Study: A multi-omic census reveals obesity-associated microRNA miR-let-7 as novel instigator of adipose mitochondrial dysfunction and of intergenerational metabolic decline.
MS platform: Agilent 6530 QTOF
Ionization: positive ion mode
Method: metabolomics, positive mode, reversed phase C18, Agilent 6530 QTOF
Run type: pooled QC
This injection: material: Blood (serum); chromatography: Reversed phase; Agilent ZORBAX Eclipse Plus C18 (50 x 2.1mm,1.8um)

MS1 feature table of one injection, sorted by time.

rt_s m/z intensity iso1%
136 464.0807 3.6e3 -
137 243.1324 3.4e3 -
139 274.1259 3.4e3 -
139 216.0444 2.7e3 -
140 136.0505 4.3e3 -
140 149.0188 3.7e3 -
140 233.0604 3.3e3 -
140 188.0506 3.0e3 -
142 189.1030 9.9e3 14
145 259.1259 3.6e3 -
145 294.0166 1.2e4 -
145 315.9992 4.5e3 -
146 125.9863 6.4e3 -
147 187.0574 3.1e4 -
147 268.1752 8.8e3 -
147 258.0952 5.2e3 -
147 144.0648 4.8e3 -
148 165.0759 9.7e3 -
148 182.1021 9.1e3 -
148 102.0133 5.2e3 -
148 119.0715 3.5e3 -
148 103.0393 2.4e3 -
150 173.0785 2.0e5 6
150 151.0964 8.0e4 7
150 168.1227 2.5e4 -
150 189.0530 9.0e3 -
150 89.0596 7.5e3 -
154 159.0031 2.1e3 -
156 143.0345 1.7e4 -
159 160.0757 2.3e5 11
159 177.1023 2.1e5 11
159 353.1970 1.5e4 -
159 415.1180 9.6e3 27
159 290.1606 4.1e3 24
159 84.0812 3.7e3 -
159 42.0346 3.6e3 -
159 43.0550 3.4e3 -
159 98.9838 2.3e3 -
166 130.0079 4.1e3 -
167 158.9623 7.1e3 -
169 959.9646 2.2e3 -
170 339.1547 8.3e3 18
170 227.9960 3.1e3 -
171 201.0732 4.4e3 -
173 122.0934 8.0e3 -
176 307.0649 2.7e3 -
176 285.0831 1.1e4 15
176 279.1347 2.0e3 23
177 153.0405 6.9e3 -
178 924.0139 3.2e3 -
179 136.0523 2.6e3 -
180 160.0787 2.2e3 -
181 179.9903 4.1e3 -
182 922.0098 8.8e4 21
182 189.1021 1.2e4 14
184 182.9847 1.1e4 -
184 943.9908 4.1e3 -
184 141.9584 2.0e4 -
186 263.0765 2.4e3 -
186 154.9680 1.9e3 -
187 176.1267 1.9e3 -
187 167.0125 2.3e3 -
188 97.9689 4.3e3 -
188 156.0423 1.9e3 -
191 81.5212 4.3e3 -
191 158.0027 1.2e4 18
191 61.0080 4.3e3 -
192 247.1290 2.0e4 14
193 145.0512 2.1e3 -
193 144.0646 6.0e3 -
195 159.0022 2.1e3 -
197 209.0918 1.2e4 11
197 320.0971 3.4e3 17
197 192.0655 2.3e3 -
199 122.9641 2.2e3 -
199 279.1010 1.4e4 12
199 156.0438 2.1e3 -
201 367.1508 3.4e3 31
201 110.0106 2.1e3 -
202 233.0994 5.9e3 12
202 145.0467 2.1e3 -
203 116.9764 2.1e3 -
203 122.0545 1.6e4 -
204 505.2227 5.2e3 18
204 167.0099 2.0e3 -
206 166.0866 1.9e6 10
206 120.0810 3.7e5 -
206 103.0544 2.6e4 -
206 131.0490 1.5e4 -
206 107.0495 1.3e4 -
206 149.0596 1.1e4 -
206 77.0391 1.1e4 -
206 210.0505 2.9e3 -
211 146.0806 4.5e4 -
212 328.1388 7.0e3 24
212 117.0559 2.7e3 -
217 173.0781 2.8e3 -
217 194.1181 2.6e3 -
218 178.1219 7.1e3 -
218 318.1520 4.8e3 -
218 221.0921 4.3e3 -
220 201.0733 8.2e3 -
223 302.1209 2.1e4 -
223 280.1382 4.8e3 -
223 178.0531 3.3e3 -
223 359.1936 2.0e3 -
223 384.1148 1.2e4 -
223 212.1479 1.0e4 -
223 191.0819 5.6e3 -
223 216.0860 3.4e3 -
224 217.1048 5.1e5 8
224 195.1227 3.6e5 8
224 242.0987 8.2e3 -
224 177.1114 2.5e3 -
227 231.0834 4.7e4 9
229 277.1274 4.4e3 -
231 232.1545 3.5e5 12
231 254.1362 4.0e3 -
233 157.0833 2.2e3 -
233 81.9379 2.0e3 -
233 100.0760 1.1e5 7
233 140.0682 5.8e3 -
233 146.1171 5.3e3 -
233 136.0496 3.4e3 -
233 199.1432 3.0e3 -
234 407.1677 9.4e4 -
234 429.1494 4.7e4 15
234 521.2240 1.1e4 -
234 451.1320 8.5e3 -
234 445.1199 5.0e3 -
234 409.1716 3.5e3 -
234 316.1351 2.5e3 -
236 89.5073 1.0e4 -
236 187.0872 8.7e3 -
236 367.1494 2.2e4 -
236 90.5078 2.7e3 -
237 239.1497 4.2e5 11
237 256.1759 2.1e5 11
237 277.1053 3.5e4 -
237 263.1348 1.0e4 -
237 133.0863 4.6e3 -
237 276.1796 2.7e3 -
237 89.0602 2.5e3 -
239 205.0977 2.1e6 -
241 275.1098 1.6e4 -
246 495.2205 3.2e4 -
248 314.1809 5.9e4 -
248 245.1004 4.6e3 -
248 223.1182 2.4e3 -
253 771.7951 5.1e4 -
253 341.1811 8.6e3 -
256 130.1587 2.6e4 11
258 649.2785 8.7e3 -
258 644.3278 7.9e3 -
258 627.2981 7.5e3 -
260 260.0899 1.7e4 -
260 166.0864 1.7e4 -
260 160.0973 8.1e3 -
263 123.0634 2.5e3 -
265 215.1253 5.8e4 12
265 193.1428 2.0e4 -
265 117.0907 3.3e3 -
270 140.0681 3.9e3 -
274 116.0715 5.3e3 -
274 204.1222 4.5e3 -
277 207.0582 2.3e3 -
277 136.0529 2.0e3 -
279 694.1382 2.1e3 -
284 144.9821 2.8e3 -
285 307.0949 7.8e5 -
285 329.0765 2.7e5 -
285 121.0510 2.6e5 -
285 77.0395 6.4e3 -
285 263.0764 3.4e3 -
291 983.2017 6.1e3 -
291 116.0703 5.1e3 -
294 373.1025 9.8e4 14
294 389.0761 6.6e3 -
294 137.1318 3.3e3 -
299 395.1474 1.0e6 18
299 417.1292 7.0e5 18
299 433.1017 4.9e4 -
303 461.1554 7.9e5 20
303 440.1769 2.7e5 -
303 439.3367 1.1e5 -
303 124.9996 5.4e3 -
303 137.1322 3.0e3 -
303 169.0254 2.5e3 -
308 483.1999 3.9e5 22
308 505.1816 3.6e5 21
308 521.1551 3.5e4 -
308 543.1339 3.1e3 -
311 549.2080 5.3e5 24
311 544.2521 1.2e5 -
311 565.1813 5.5e4 -
313 571.2519 6.2e5 -
313 593.2338 4.0e5 -
313 331.2079 3.7e3 -
315 632.3045 2.7e5 -
315 637.2602 2.3e5 29
